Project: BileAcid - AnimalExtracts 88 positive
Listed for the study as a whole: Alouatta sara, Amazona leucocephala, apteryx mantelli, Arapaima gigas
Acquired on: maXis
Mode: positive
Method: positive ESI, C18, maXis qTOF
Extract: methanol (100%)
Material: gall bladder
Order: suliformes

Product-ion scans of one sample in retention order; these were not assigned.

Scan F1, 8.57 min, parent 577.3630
strong (>30%): 264.2680 274.0938
medium (5-30%): 167.0348 178.0495 179.0334 196.0628 197.0465 215.0546 232.0817 252.2675 265.2713 266.2785 275.0987 282.2788 502.5035 520.5051 521.5095 575.4158

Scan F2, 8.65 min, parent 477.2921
strong (>30%): 253.0419 309.1046
medium (5-30%): 95.0862 147.1147 184.0732 253.2112 254.0475 271.0506 272.0520 294.0677 307.1010 310.1110 327.1241 365.1650 366.1721
weak (<5%): 337.1046

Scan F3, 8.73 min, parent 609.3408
strong (>30%): 609.3372
medium (5-30%): 95.0879 109.1041 147.1211 163.1563 184.0737 265.2506 283.2528 313.2701 606.4819 607.4512 607.4844
weak (<5%): 119.0890 139.1104 145.1096 247.1869 263.2325 606.4178

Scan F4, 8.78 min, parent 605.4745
strong (>30%): 605.4753
medium (5-30%): 265.1748 275.1352 533.4872 603.4490 603.5131 603.5499
weak (<5%): 121.1046 145.0970 249.2076

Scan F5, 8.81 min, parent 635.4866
strong (>30%): 635.4807
medium (5-30%): 137.1353 149.1402 184.0664 238.1439 323.2243 351.2477 352.2584 407.2759 633.4352 633.4932
weak (<5%): 113.0996 121.1021 123.1183 241.1381 254.2171 268.3089 535.5461

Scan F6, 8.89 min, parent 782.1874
strong (>30%): 184.0735 782.1876
medium (5-30%): 146.9806 223.0627 225.0667 286.0068 287.0078 299.0595 300.0602 301.0581 355.0697 356.0753 357.0711 358.0678 361.0309 362.0275 374.0959 597.4939

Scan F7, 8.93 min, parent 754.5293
strong (>30%): 184.0735 337.2516 462.2674 463.2709
medium (5-30%): 126.0234 161.1316 173.1304 199.1480 208.0656 209.1343 211.1468 213.1639 227.1444 227.1752 319.2432 338.2567 464.2692 480.2762

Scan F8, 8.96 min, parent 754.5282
strong (>30%): 184.0734 337.2537 462.2664
medium (5-30%): 126.0225 159.1146 199.1467 208.0644 209.1312 213.1629 227.1427 241.1981 319.2437 338.2564 463.2709 464.2692
weak (<5%): 227.1782 228.1464 320.2451

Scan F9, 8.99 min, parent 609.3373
strong (>30%): 609.3402
medium (5-30%): 95.0798 109.1009 121.1011 135.1149 282.2722 311.2598 606.4762 607.4874
weak (<5%): 115.0754 150.0344 185.1512 199.1012 261.2241 285.2412 304.2843 312.2629 324.2978

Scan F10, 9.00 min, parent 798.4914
strong (>30%): 184.0721
medium (5-30%): 185.0706 542.2559 543.2577 629.4787 798.4981
weak (<5%): 146.9817 171.0962 258.9018 341.0762 740.5179 784.5186

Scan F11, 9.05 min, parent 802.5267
strong (>30%): 148.0043 184.0733 484.2482 502.2594 520.2686 677.5116 678.5124
medium (5-30%): 185.0768 337.2520 395.2548 485.2538 503.2607 521.2755 659.5002 660.5092 679.5189 784.5085 802.5312

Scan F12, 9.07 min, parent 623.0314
strong (>30%): 477.9883 540.0051 623.0323
medium (5-30%): 289.9439 331.9532 351.9612 393.9693 413.9767 415.9729 455.9875 457.9834 475.9933 478.9867 541.0084 558.0174
weak (<5%): 291.9390 353.9541 395.9669

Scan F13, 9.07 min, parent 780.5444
strong (>30%): 184.0745 337.2520 462.2663 463.2705
medium (5-30%): 126.0213 159.1161 208.0645 209.1336 213.1637 227.1432 229.1562 319.2420 338.2543 464.2663
weak (<5%): 146.9823 227.1785 354.1745 480.2813

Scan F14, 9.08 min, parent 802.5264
strong (>30%): 148.0030 184.0743 484.2514 502.2592 677.5150
medium (5-30%): 185.0766 395.2560 396.2632 463.2719 485.2514 486.2440 503.2629 520.2739 521.2774 659.5109 660.5031 678.5147 802.5267

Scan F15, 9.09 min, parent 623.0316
strong (>30%): 477.9884 540.0056 558.0162 623.0312
medium (5-30%): 289.9428 290.9295 331.9533 333.9482 351.9607 353.9555 393.9700 413.9767 415.9729 455.9864 457.9815 475.9934 541.0082
weak (<5%): 287.9498

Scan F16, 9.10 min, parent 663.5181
strong (>30%): 663.5159
medium (5-30%): 184.0770 264.2743 351.2530 379.2851 660.5162 661.5131
weak (<5%): 207.2206 239.0430 339.2898 341.2999 365.3072 367.3416 381.2906 383.3096 395.3568 419.0045 495.2666

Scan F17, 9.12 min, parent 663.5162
strong (>30%): 663.5172
medium (5-30%): 184.0728 351.2507 495.2608 660.5251 661.5117
weak (<5%): 183.1714 191.1775 249.2154 264.2724 265.2514 279.2287 311.3036 327.0804 357.3435 380.2815 408.2837 496.2489

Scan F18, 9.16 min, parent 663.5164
strong (>30%): 663.5177
medium (5-30%): 351.2505 660.5229 661.5226
weak (<5%): 108.0907 113.0995 161.1345 184.0735 234.9113 237.1510 313.2773 341.2208 349.2794 352.2591 379.3055 407.2831 495.2622 659.5207

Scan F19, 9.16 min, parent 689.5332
strong (>30%): 689.5325
medium (5-30%): 184.0715 351.2524 407.2779 464.2744
weak (<5%): 163.1475 205.1623 300.1296 305.1790 339.2647 352.2530 365.2642 367.3219 408.2880 435.3318 686.4368 687.4452 687.5697

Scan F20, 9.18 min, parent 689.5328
strong (>30%): 689.5329
medium (5-30%): 351.2530
weak (<5%): 124.9988 149.1311 151.1169 160.0796 184.0753 215.1810 231.1730 339.2924 352.2653 353.2608 379.2794 399.2484 407.2707 631.4977 686.5613 687.5175

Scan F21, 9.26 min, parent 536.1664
strong (>30%): 167.0547 282.2789 299.0605
medium (5-30%): 149.0448 169.0492 239.0962 240.0941 264.2686 265.2692 281.0493 281.2924 283.0317 299.3066 300.0628 301.0607 344.9756 415.0390 417.0209

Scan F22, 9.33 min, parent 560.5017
strong (>30%): 560.5070
weak (<5%): 143.1122 235.0933 263.2274

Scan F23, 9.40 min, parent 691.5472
strong (>30%): 691.5473
medium (5-30%): 109.0985 379.2823 659.5296 689.4871
weak (<5%): 113.0963 138.0640 153.1045 163.1478 184.0736 201.1613 207.1078 211.0882 233.2399 336.3029 377.2592 498.9673 655.5251

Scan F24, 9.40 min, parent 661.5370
strong (>30%): 659.5247 661.5317
medium (5-30%): 114.0831 183.0732 201.1649 264.2712 268.2630 277.2117 311.2660 321.2448 373.3094 403.2216 439.2117 495.2631 496.2735 551.3341 658.5232

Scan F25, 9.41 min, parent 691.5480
strong (>30%): 691.5469
medium (5-30%): 689.5448
weak (<5%): 111.0489 137.1341 155.1403 173.1629 201.1575 217.1895 273.2580 339.2955 351.2491 363.3166 395.3620 407.3163 688.5632

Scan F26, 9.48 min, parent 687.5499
strong (>30%): 687.5540
medium (5-30%): 125.1001 126.1407 141.1322 183.0612 184.0757 185.1541 197.0757 314.2798 361.2939 405.2935 407.3080 513.2812 685.4387 685.5041 685.5556

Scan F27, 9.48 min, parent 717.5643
strong (>30%): 717.5629
medium (5-30%): 163.1152 184.0761 191.1709 193.1603 299.2343 309.2957 312.1261 312.2582 317.2542 321.2495 379.2786 380.2773 435.3151 464.3563 659.5128 661.5237 715.5589

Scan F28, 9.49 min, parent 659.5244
strong (>30%): 659.5164
medium (5-30%): 163.1516 167.1118 193.1273 225.0510 264.2685 293.2097 347.2636 349.2736 351.2567 367.3192 375.2724 403.2743 405.3080 439.2176 604.5300 656.5617 657.5302

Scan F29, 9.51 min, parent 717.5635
strong (>30%): 717.5634
medium (5-30%): 97.0069 184.0716 255.2325 280.2601 349.2521 351.2582 352.2528 379.2807 407.2724 661.5255 662.5407 715.5476
weak (<5%): 308.2943 511.3910

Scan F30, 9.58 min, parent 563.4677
strong (>30%): 209.1162 237.1095 282.2778 310.3075
medium (5-30%): 181.0476 191.1012 207.1040 210.1196 219.1027 231.1320 238.1146 281.3002 291.1523 293.1702 299.3060 309.3259 311.3122 327.3405
